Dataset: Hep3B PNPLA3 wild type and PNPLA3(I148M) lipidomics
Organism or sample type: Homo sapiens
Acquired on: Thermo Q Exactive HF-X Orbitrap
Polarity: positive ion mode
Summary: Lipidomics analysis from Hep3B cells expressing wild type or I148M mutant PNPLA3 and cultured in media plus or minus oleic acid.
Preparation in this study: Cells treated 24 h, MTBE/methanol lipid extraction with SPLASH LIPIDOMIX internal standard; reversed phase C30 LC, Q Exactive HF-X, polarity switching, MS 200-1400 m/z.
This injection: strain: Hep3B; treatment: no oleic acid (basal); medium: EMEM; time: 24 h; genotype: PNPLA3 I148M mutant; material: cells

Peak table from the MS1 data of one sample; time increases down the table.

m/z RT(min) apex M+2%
206.1941 20.79 1.5e6 -
881.8010 20.81 4.7e6 -
938.8164 20.81 4.3e6 -
992.8636 20.81 4.2e6 -
1636.4529 20.81 4.0e6 96
818.8787 20.81 2.6e6 -
206.4395 20.81 1.7e6 -
206.4448 20.81 1.6e6 -
845.6997 20.82 5.3e6 -
1030.8796 20.82 2.8e6 -
958.8458 20.82 2.4e6 -
669.6240 20.82 1.1e6 -
628.4993 20.82 1.0e6 -
601.5189 20.84 2.7e6 -
889.8024 20.84 2.7e6 -
383.3304 20.84 2.5e6 -
923.7446 20.84 2.3e6 -
702.5360 20.84 1.2e6 -
907.7716 20.85 6.8e6 -
575.5029 20.85 5.7e6 -
932.8277 20.85 5.1e6 -
1672.5410 20.85 2.9e6 -
1787.5985 20.85 2.3e6 -
570.4575 20.85 1.9e6 -
658.5954 20.85 1.6e6 -
540.4471 20.85 1.6e6 -
1813.6132 20.85 1.5e6 -
219.1966 20.85 9.4e5 -
512.2998 20.85 9.2e5 -
897.7297 20.87 3.7e6 -
1697.5556 20.87 2.9e6 85
1723.5672 20.87 2.7e6 92
614.4832 20.87 1.8e6 -
1498.3540 20.87 1.2e6 -
945.7876 20.88 1.4e6 -
664.6028 20.88 1.0e6 -
667.6623 20.88 6.5e5 -
1056.8940 20.90 1.9e6 -
1814.6179 20.90 1.8e6 -
949.7607 20.90 1.6e6 -
